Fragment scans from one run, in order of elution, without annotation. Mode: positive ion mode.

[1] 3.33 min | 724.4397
m/z (Th)	Abundance
724.439	50
679.410	6
548.334	8
353.218	9
283.175	8
265.170	10
221.142	27
178.116	7
177.111	43
147.088	6
134.089	6
133.084	53
89.058	100
87.038	6

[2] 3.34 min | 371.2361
m/z (Th)	Abundance
369.173	10
362.221	14
265.165	10
221.142	14
199.126	17
188.104	13
177.112	39
166.088	21
155.099	11
146.093	7
144.076	10
133.085	74
90.064	8
89.058	100

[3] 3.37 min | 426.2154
m/z (Th)	Abundance
426.211	100
423.709	19
415.721	9
305.147	10
301.122	8
292.160	7
274.137	13
260.146	11
217.100	8
208.103	10
133.083	9
89.058	19
87.042	9
86.096	10

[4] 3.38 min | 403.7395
m/z (Th)	Abundance
395.727	33
395.226	78
384.737	12
384.239	12
254.142	14
232.129	26
221.139	14
210.116	44
188.104	63
177.112	44
166.090	44
144.078	27
133.085	100
89.059	96

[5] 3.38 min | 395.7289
m/z (Th)	Abundance
232.124	11
221.140	15
210.116	19
188.101	37
177.112	26
175.097	12
166.090	52
155.099	8
144.076	41
134.091	11
133.085	58
89.059	100
87.041	7
80.054	7

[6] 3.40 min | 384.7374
m/z (Th)	Abundance
221.135	15
199.126	5
177.112	44
164.102	8
155.100	28
146.094	7
134.089	6
133.085	100
124.080	19
111.074	7
102.067	21
89.059	78
87.042	8
80.053	6

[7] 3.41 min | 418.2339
m/z (Th)	Abundance
418.233	100
416.213	4
319.166	5
295.163	8
294.158	30
293.150	9
256.044	3
249.158	11
247.142	3
205.097	11
193.096	22
166.084	3
147.093	3
133.083	4

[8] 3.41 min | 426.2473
m/z (Th)	Abundance
424.189	10
423.206	10
394.177	11
369.095	11
329.203	12
320.139	14
219.122	23
177.112	21
137.062	10
133.084	45
129.057	10
107.067	10
89.058	100
87.042	30

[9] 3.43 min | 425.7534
m/z (Th)	Abundance
417.743	23
417.242	49
406.248	11
265.169	11
254.142	16
232.129	20
221.137	19
210.117	32
188.103	32
177.111	29
166.089	35
144.077	23
133.086	74
89.059	100

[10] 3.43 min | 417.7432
m/z (Th)	Abundance
294.158	22
283.175	8
254.143	13
232.130	22
221.137	14
210.115	23
193.097	12
188.102	34
178.116	8
177.112	28
166.089	76
144.075	66
133.085	78
89.058	100

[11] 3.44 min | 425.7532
m/z (Th)	Abundance
417.742	43
417.237	65
406.255	13
276.156	17
254.142	20
232.128	45
221.138	19
210.118	24
188.103	45
177.111	64
166.091	36
144.076	20
133.085	78
89.058	100

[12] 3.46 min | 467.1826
m/z (Th)	Abundance
467.184	67
459.252	43
449.167	38
305.143	36
304.139	97
303.134	100
286.131	59
285.125	27
257.126	34
244.121	52
243.114	28
201.104	22
133.084	39
89.058	42

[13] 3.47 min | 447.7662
m/z (Th)	Abundance
439.752	19
439.256	52
428.769	11
428.265	21
232.130	15
221.139	16
210.115	22
188.105	30
177.111	32
166.088	26
144.073	11
133.085	100
89.058	45
87.045	13

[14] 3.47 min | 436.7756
m/z (Th)	Abundance
435.218	24
428.265	8
265.164	13
254.145	8
243.150	12
221.141	18
199.126	25
188.103	17
177.110	57
166.089	18
155.097	19
133.085	79
89.059	100
80.054	9

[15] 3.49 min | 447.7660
m/z (Th)	Abundance
439.752	17
439.252	56
436.775	10
428.758	12
298.169	11
254.140	13
232.129	18
221.134	21
188.103	26
177.111	22
166.090	19
144.077	15
133.086	77
89.058	100

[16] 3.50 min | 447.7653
m/z (Th)	Abundance
439.764	39
439.256	55
265.162	18
229.137	16
221.135	25
210.109	22
188.102	66
177.115	39
173.078	20
166.090	58
144.077	32
133.084	100
103.038	35
89.058	75

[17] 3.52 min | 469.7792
m/z (Th)	Abundance
461.767	18
461.267	41
450.270	18
276.153	22
254.143	21
232.129	32
221.136	20
210.115	17
188.104	23
177.111	47
166.091	35
144.075	34
133.084	100
89.060	66

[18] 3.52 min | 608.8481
m/z (Th)	Abundance
601.343	18
600.834	76
600.335	100
598.360	16
589.336	15
525.301	16
437.236	15
331.178	13
243.122	20
177.111	17
133.085	55
89.059	29
87.042	24
81.031	12

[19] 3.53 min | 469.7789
m/z (Th)	Abundance
461.766	34
461.264	80
458.789	38
265.165	16
221.137	24
188.103	35
177.113	43
166.089	32
155.097	12
144.076	20
133.085	98
124.078	19
90.060	15
89.058	100

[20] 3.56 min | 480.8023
m/z (Th)	Abundance
479.250	42
472.286	13
232.128	13
221.139	46
210.115	15
199.125	18
188.103	24
177.112	64
166.090	34
155.100	14
144.078	22
133.084	100
89.058	89
87.042	11

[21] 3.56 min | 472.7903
m/z (Th)	Abundance
265.167	10
243.151	9
221.137	20
199.126	14
177.112	67
164.103	10
155.099	38
146.092	12
133.085	87
124.080	17
102.067	15
89.059	100
87.042	19
80.054	20

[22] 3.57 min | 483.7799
m/z (Th)	Abundance
482.270	8
481.267	10
276.153	8
254.143	7
221.138	25
210.114	16
199.123	10
188.104	18
177.112	63
166.089	43
144.075	28
134.090	8
133.085	80
89.059	100

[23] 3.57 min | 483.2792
m/z (Th)	Abundance
265.168	12
243.152	16
232.131	18
221.139	27
210.116	15
199.126	14
188.102	37
177.111	55
166.089	25
155.099	15
144.076	18
134.090	10
133.085	83
89.058	100

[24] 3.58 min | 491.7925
m/z (Th)	Abundance
484.277	15
483.777	32
483.281	67
276.155	25
232.131	27
210.116	17
199.126	15
193.048	67
188.105	23
177.111	42
166.091	18
144.075	26
133.085	77
89.059	100

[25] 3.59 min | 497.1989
m/z (Th)	Abundance
497.199	100
495.271	15
494.774	46
494.270	41
221.136	15
199.128	15
177.112	52
155.099	23
133.086	73
131.070	10
124.080	21
103.039	12
89.058	72
87.043	9

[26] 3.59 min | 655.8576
m/z (Th)	Abundance
655.852	100
653.372	18
652.848	30
652.340	31
644.864	32
644.361	22
447.180	16
429.163	14
303.134	13
239.147	12
177.109	20
133.085	38
131.071	11
89.059	36

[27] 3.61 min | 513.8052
m/z (Th)	Abundance
505.798	36
505.293	97
503.319	26
502.816	30
494.296	21
232.130	30
221.139	26
210.115	29
188.104	26
177.110	52
144.075	31
133.085	100
117.092	16
89.058	97

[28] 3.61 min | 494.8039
m/z (Th)	Abundance
265.163	15
243.152	24
221.138	37
199.124	37
193.049	12
178.112	18
177.110	81
155.099	31
146.094	14
133.085	100
124.081	26
102.067	22
89.059	79
87.041	12

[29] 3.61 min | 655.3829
m/z (Th)	Abundance
652.858	18
644.364	26
447.174	20
429.166	20
342.151	16
341.148	100
303.134	33
301.157	15
283.182	15
257.128	19
217.071	27
177.111	22
133.085	59
89.058	51

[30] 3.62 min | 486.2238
m/z (Th)	Abundance
486.219	22
425.144	4
350.142	17
349.138	100
346.146	11
345.144	30
271.106	6
244.094	5
183.089	5
182.082	12
168.065	22
138.091	15
133.085	4
124.077	7

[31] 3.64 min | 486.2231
m/z (Th)	Abundance
486.227	22
350.141	22
349.137	100
346.132	6
345.147	47
313.118	6
304.124	6
289.119	11
286.110	6
182.078	9
169.071	9
168.065	31
138.088	15
133.086	12

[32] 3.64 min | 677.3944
m/z (Th)	Abundance
675.386	32
675.327	16
674.862	48
674.356	48
667.884	15
666.872	17
666.372	21
327.194	17
283.175	16
239.147	17
177.111	40
133.085	100
89.059	75
87.043	17

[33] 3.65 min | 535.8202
m/z (Th)	Abundance
535.814	63
527.806	36
527.308	86
524.828	28
519.240	39
254.145	26
232.129	24
193.049	79
177.112	45
166.090	44
149.023	24
144.077	27
133.085	100
89.059	65

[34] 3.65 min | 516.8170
m/z (Th)	Abundance
265.164	11
243.152	17
221.138	33
199.125	23
193.049	48
177.113	79
155.099	18
134.087	10
133.085	100
124.081	25
102.067	14
89.059	89
88.047	10
87.043	16

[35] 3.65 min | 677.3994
m/z (Th)	Abundance
675.399	15
674.357	19
674.313	12
666.880	21
666.381	21
613.336	13
419.226	18
375.202	18
331.173	13
239.148	23
134.090	18
133.085	100
89.058	65
87.043	30

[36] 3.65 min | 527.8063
m/z (Th)	Abundance
525.292	9
524.827	8
254.146	16
232.127	12
221.137	12
210.118	26
199.130	12
177.113	37
166.089	25
155.101	10
144.074	10
133.086	63
89.059	100
87.044	11

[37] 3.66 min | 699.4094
m/z (Th)	Abundance
697.400	37
696.890	68
696.367	40
688.894	34
688.389	58
426.245	17
349.186	19
331.178	19
327.199	20
283.174	15
177.110	65
133.086	100
131.069	16
89.059	72

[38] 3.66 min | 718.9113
m/z (Th)	Abundance
718.902	99
716.441	17
711.408	18
710.904	63
710.398	70
708.427	17
707.924	47
547.284	19
437.229	23
393.210	30
349.183	31
177.113	33
133.086	100
89.059	48

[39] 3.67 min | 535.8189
m/z (Th)	Abundance
527.809	13
527.304	19
519.243	16
243.151	11
221.138	32
199.128	19
194.051	15
193.046	24
177.112	55
155.098	12
133.085	100
124.079	10
89.059	61
87.043	10

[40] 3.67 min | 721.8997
m/z (Th)	Abundance
721.898	100
719.905	8
719.415	33
718.889	34
718.387	16
711.899	7
711.412	10
710.905	15
710.408	20
481.258	8
305.158	7
177.111	10
133.086	22
89.058	21

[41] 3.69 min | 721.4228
m/z (Th)	Abundance
719.912	35
719.413	46
718.907	78
718.381	42
710.904	34
710.403	59
699.414	14
415.251	15
371.230	14
283.174	18
239.147	20
177.111	58
133.085	100
89.060	57

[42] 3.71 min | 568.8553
m/z (Th)	Abundance
568.851	18
567.301	55
298.173	10
265.160	12
254.145	12
221.137	18
210.120	12
188.103	14
177.111	44
166.088	22
144.078	14
133.084	89
124.079	15
89.059	100

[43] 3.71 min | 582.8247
m/z (Th)	Abundance
582.827	100
580.847	12
580.344	29
580.299	13
579.841	26
579.316	13
571.332	36
210.116	13
193.050	35
177.111	19
166.091	13
149.023	13
133.085	32
89.059	38

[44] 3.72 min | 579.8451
m/z (Th)	Abundance
579.844	96
577.373	25
571.837	46
571.333	85
568.855	28
563.268	37
254.141	21
210.116	20
193.048	60
188.105	18
177.112	50
166.090	28
133.085	100
89.059	80

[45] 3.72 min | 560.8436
m/z (Th)	Abundance
265.161	19
221.139	41
199.127	37
193.049	27
177.111	70
155.103	25
149.023	12
134.089	16
133.085	100
124.081	14
117.097	11
102.066	31
89.059	87
80.053	19

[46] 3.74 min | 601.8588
m/z (Th)	Abundance
601.857	100
599.879	10
593.845	40
593.346	41
591.376	10
590.870	15
232.128	12
210.118	16
188.102	9
177.112	36
144.077	9
133.085	61
124.083	9
89.059	43

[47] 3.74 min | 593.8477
m/z (Th)	Abundance
593.849	16
276.158	10
265.164	18
254.143	17
221.137	25
210.116	14
188.100	35
177.112	46
166.090	18
144.077	19
134.089	9
133.085	100
89.059	82
87.043	18

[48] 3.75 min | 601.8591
m/z (Th)	Abundance
601.857	100
599.231	14
593.842	16
593.348	66
591.366	17
590.871	25
276.155	15
243.146	13
232.129	15
177.111	36
166.090	15
144.078	19
133.085	76
89.058	55

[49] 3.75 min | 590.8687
m/z (Th)	Abundance
590.865	18
589.321	23
265.163	17
254.138	14
243.153	14
221.138	22
210.117	19
188.107	17
178.112	10
177.113	46
166.090	18
133.085	100
89.058	79
87.041	16

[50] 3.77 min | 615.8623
m/z (Th)	Abundance
615.859	12
613.335	9
243.150	9
232.131	11
210.120	10
199.130	11
188.104	21
177.110	44
144.074	11
134.091	14
133.085	100
90.062	11
89.059	60
87.043	9

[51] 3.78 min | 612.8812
m/z (Th)	Abundance
612.883	15
611.329	29
276.153	9
265.159	11
254.147	14
243.153	12
221.133	9
210.114	19
188.103	12
177.112	36
144.078	11
133.085	100
131.068	9
89.059	50

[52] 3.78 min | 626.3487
m/z (Th)	Abundance
626.349	43
624.373	13
624.326	6
624.034	36
623.869	12
623.032	100
622.028	7
541.018	7
477.985	5
393.967	6
193.048	11
177.113	5
133.085	8
89.060	11

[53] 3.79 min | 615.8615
m/z (Th)	Abundance
615.863	16
612.888	19
276.152	16
232.137	15
221.138	26
199.127	17
188.103	18
177.114	38
175.096	17
166.088	25
133.085	100
102.066	16
89.059	89
87.043	13

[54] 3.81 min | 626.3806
m/z (Th)	Abundance
624.371	5
624.035	31
623.872	10
623.032	100
622.028	7
541.007	5
265.166	5
243.153	10
221.138	15
199.125	7
177.112	21
155.098	7
133.084	31
89.059	16

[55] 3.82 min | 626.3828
m/z (Th)	Abundance
624.033	28
623.031	100
622.024	5
541.012	8
478.980	4
394.973	3
245.939	6
243.939	3
243.155	4
221.137	4
177.113	5
133.085	11
102.068	4
89.059	5

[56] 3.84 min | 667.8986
m/z (Th)	Abundance
667.897	100
665.923	31
665.425	28
659.887	17
659.375	23
657.400	8
656.910	20
232.127	10
194.051	9
193.050	13
177.111	27
166.090	10
133.085	48
89.059	44

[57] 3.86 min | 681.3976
m/z (Th)	Abundance
681.401	29
679.413	26
678.917	32
677.866	20
342.206	12
276.154	17
210.115	14
178.118	17
177.111	84
166.087	14
146.094	17
133.085	75
124.079	14
89.059	100

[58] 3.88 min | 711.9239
m/z (Th)	Abundance
711.922	100
709.961	34
709.446	54
708.411	10
704.424	12
703.919	22
703.406	29
701.936	17
701.427	13
481.258	13
193.049	29
177.111	39
133.085	50
89.059	42

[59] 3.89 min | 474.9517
m/z (Th)	Abundance
285.166	14
283.173	16
254.144	15
232.128	28
188.100	27
184.071	20
177.110	61
166.092	35
155.097	29
144.075	21
133.085	66
103.040	17
90.062	15
89.059	100

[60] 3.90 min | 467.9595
m/z (Th)	Abundance
232.127	18
221.137	35
199.125	42
177.110	78
168.108	20
166.091	41
155.098	26
146.093	24
144.077	30
133.085	100
124.080	20
102.067	28
89.060	90
87.046	20

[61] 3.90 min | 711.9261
m/z (Th)	Abundance
711.922	88
709.954	37
709.440	45
707.934	17
703.922	20
309.193	16
265.163	33
243.149	27
221.137	49
193.046	29
177.110	85
133.086	100
124.013	16
89.058	81

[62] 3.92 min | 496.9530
m/z (Th)	Abundance
265.153	18
254.144	12
232.128	23
210.115	27
188.104	30
177.111	55
166.088	55
155.101	12
144.078	27
133.086	100
124.082	20
102.068	16
89.058	87
87.044	23

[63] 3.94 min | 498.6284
m/z (Th)	Abundance
265.163	20
221.138	18
210.115	16
199.127	24
177.113	69
166.090	30
155.099	27
146.094	20
144.075	21
133.085	100
124.077	25
89.058	98
87.043	18
80.053	19

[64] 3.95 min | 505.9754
m/z (Th)	Abundance
243.151	10
221.138	26
199.125	20
177.112	71
168.105	13
166.090	8
155.099	31
146.092	23
133.085	91
124.081	36
102.066	17
89.058	100
87.043	15
80.053	24

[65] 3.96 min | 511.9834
m/z (Th)	Abundance
243.151	11
232.127	13
221.137	15
210.117	29
199.124	15
177.111	52
166.087	18
144.073	11
133.084	100
131.070	16
124.080	23
102.068	15
89.058	71
80.054	11

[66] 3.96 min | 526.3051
m/z (Th)	Abundance
481.349	19
283.178	16
232.125	17
221.137	30
210.117	36
199.122	30
188.101	22
177.112	99
166.088	26
155.099	27
144.077	27
133.086	94
124.082	24
89.058	100

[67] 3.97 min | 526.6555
m/z (Th)	Abundance
265.165	18
243.150	18
221.139	22
210.118	24
199.124	16
188.102	16
177.112	51
166.090	23
155.099	31
144.077	25
133.085	97
124.079	28
89.059	100
87.043	13

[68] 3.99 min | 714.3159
m/z (Th)	Abundance
714.317	100
711.897	5
561.201	5
509.272	5
481.245	8
467.181	5
466.165	14
386.227	5
299.069	18
289.155	5
273.128	4
175.095	5
166.084	5
148.074	6

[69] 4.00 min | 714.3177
m/z (Th)	Abundance
714.318	100
696.316	6
591.233	5
482.248	4
468.162	4
467.171	6
466.231	5
466.162	11
380.162	4
299.070	18
291.169	4
273.157	7
177.110	5
174.054	5

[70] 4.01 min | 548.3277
m/z (Th)	Abundance
232.133	21
221.138	48
199.122	13
178.114	9
177.112	76
166.088	15
155.098	32
146.094	19
133.085	100
124.080	16
102.067	13
89.058	69
87.044	18
80.053	14

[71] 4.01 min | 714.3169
m/z (Th)	Abundance
714.317	100
590.241	5
589.230	3
561.210	4
509.282	4
466.162	13
424.153	6
301.081	3
299.068	8
275.146	3
273.162	4
199.125	3
191.082	3
133.088	3

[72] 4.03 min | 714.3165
m/z (Th)	Abundance
714.315	100
590.237	3
571.216	3
562.209	3
481.245	4
467.171	9
466.164	18
347.127	3
342.186	4
299.137	3
299.072	14
273.161	8
166.089	4
89.058	6

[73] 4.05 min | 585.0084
m/z (Th)	Abundance
265.159	17
243.154	14
232.128	12
221.136	20
210.116	19
188.101	23
177.112	56
166.090	18
155.099	20
146.094	20
133.085	93
124.082	12
117.089	17
89.059	100

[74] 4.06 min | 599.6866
m/z (Th)	Abundance
594.008	16
232.122	18
221.139	34
210.117	30
199.125	17
177.113	84
168.109	24
166.088	20
155.099	22
144.078	19
133.084	65
124.083	18
102.066	22
89.059	100

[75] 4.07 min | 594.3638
m/z (Th)	Abundance
592.246	19
591.251	32
456.218	23
265.162	19
221.138	47
210.118	12
199.126	33
177.112	100
175.094	13
155.097	41
133.086	98
124.081	38
102.066	14
89.058	68

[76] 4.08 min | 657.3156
m/z (Th)	Abundance
657.313	100
655.304	15
534.234	10
480.211	9
448.191	13
447.173	22
432.172	9
429.161	17
342.116	10
322.146	11
303.128	12
301.147	10
297.127	9
193.133	15

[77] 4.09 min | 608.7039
m/z (Th)	Abundance
606.327	100
481.249	7
359.182	11
358.176	49
243.155	7
221.137	11
199.126	11
177.113	33
166.084	8
155.099	11
146.093	12
133.085	43
124.082	8
89.059	30

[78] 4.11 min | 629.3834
m/z (Th)	Abundance
627.714	17
397.230	20
305.159	16
269.120	20
265.163	38
232.132	23
199.125	23
188.103	29
177.111	93
155.097	21
133.085	100
124.081	36
102.067	16
89.059	63

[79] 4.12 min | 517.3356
m/z (Th)	Abundance
517.340	51
515.190	5
506.003	3
504.236	3
475.858	3
472.348	3
471.330	5
470.326	35
388.132	3
168.119	4
129.073	6
128.070	100
89.058	5
82.063	6

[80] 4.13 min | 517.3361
m/z (Th)	Abundance
517.336	69
515.208	6
514.350	3
481.196	3
471.331	14
470.330	30
452.329	4
397.271	3
177.111	6
142.936	6
129.075	6
128.070	100
117.092	3
82.066	4

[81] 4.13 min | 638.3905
m/z (Th)	Abundance
636.379	24
636.303	62
301.150	29
287.139	23
275.140	35
254.139	21
227.122	22
199.123	42
177.112	71
155.097	21
133.085	100
124.077	31
102.068	39
89.059	57

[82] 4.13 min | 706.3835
m/z (Th)	Abundance
706.384	100
704.366	14
582.301	11
575.402	9
466.998	11
458.234	23
414.237	10
370.088	10
357.163	9
343.166	23
325.162	10
274.085	9
265.164	11
133.085	17

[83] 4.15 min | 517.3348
m/z (Th)	Abundance
517.336	73
515.210	3
471.338	6
470.328	25
232.124	6
166.089	3
146.090	2
142.938	6
133.085	7
129.073	8
128.070	100
89.060	4
82.064	3
80.052	3

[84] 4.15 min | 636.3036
m/z (Th)	Abundance
636.302	31
431.181	26
430.165	14
429.163	63
428.180	11
329.145	19
328.141	17
302.158	18
301.154	100
300.143	9
284.154	9
275.142	10
273.157	12
257.126	11

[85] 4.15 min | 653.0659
m/z (Th)	Abundance
638.290	10
621.292	10
531.384	11
303.127	15
301.157	15
287.183	12
285.126	16
250.099	10
221.138	23
199.132	15
177.111	15
133.084	100
89.061	21
87.042	12

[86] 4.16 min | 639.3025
m/z (Th)	Abundance
639.302	100
637.307	4
636.303	6
516.229	5
432.190	4
431.180	15
430.169	9
429.167	34
401.170	4
329.147	11
328.141	10
302.158	12
301.155	53
273.160	5

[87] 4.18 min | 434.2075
m/z (Th)	Abundance
434.212	66
432.198	10
373.203	14
373.137	9
365.206	11
309.121	41
291.165	22
280.989	9
190.089	12
168.089	9
148.073	18
144.043	100
91.935	10
82.986	10

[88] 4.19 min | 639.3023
m/z (Th)	Abundance
639.302	100
516.235	5
432.183	4
431.180	15
430.168	10
429.164	40
413.172	3
339.160	4
329.149	10
328.141	7
302.159	9
301.154	41
285.123	4
257.127	3

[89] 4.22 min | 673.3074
m/z (Th)	Abundance
673.306	100
655.295	11
550.236	20
465.184	9
464.179	7
463.170	27
447.175	17
445.164	9
427.145	7
319.125	13
303.132	9
193.107	7
192.098	29
89.056	8

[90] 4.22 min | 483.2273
m/z (Th)	Abundance
483.233	42
481.241	9
466.194	21
448.209	12
441.226	12
440.227	100
381.169	9
380.159	11
362.156	9
320.146	20
292.149	31
276.117	25
251.108	14
250.103	61

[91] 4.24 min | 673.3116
m/z (Th)	Abundance
673.311	100
671.289	27
585.216	13
550.246	23
465.189	16
464.166	15
463.170	20
445.159	14
357.121	12
317.148	14
284.130	13
193.110	18
192.099	34
164.106	15

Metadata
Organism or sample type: Homo sapiens
Mass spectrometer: maXis impact HD
Preparation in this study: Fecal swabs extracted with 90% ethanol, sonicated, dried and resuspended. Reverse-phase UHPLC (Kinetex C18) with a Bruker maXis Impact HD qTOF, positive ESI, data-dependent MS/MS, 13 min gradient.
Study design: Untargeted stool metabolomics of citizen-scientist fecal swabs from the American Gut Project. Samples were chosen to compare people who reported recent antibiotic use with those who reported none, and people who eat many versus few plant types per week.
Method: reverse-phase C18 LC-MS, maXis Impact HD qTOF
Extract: 90% ethanol-water
Material: stool (fecal swab)
Data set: American Gut Phase 1 - Metabolomics
Repository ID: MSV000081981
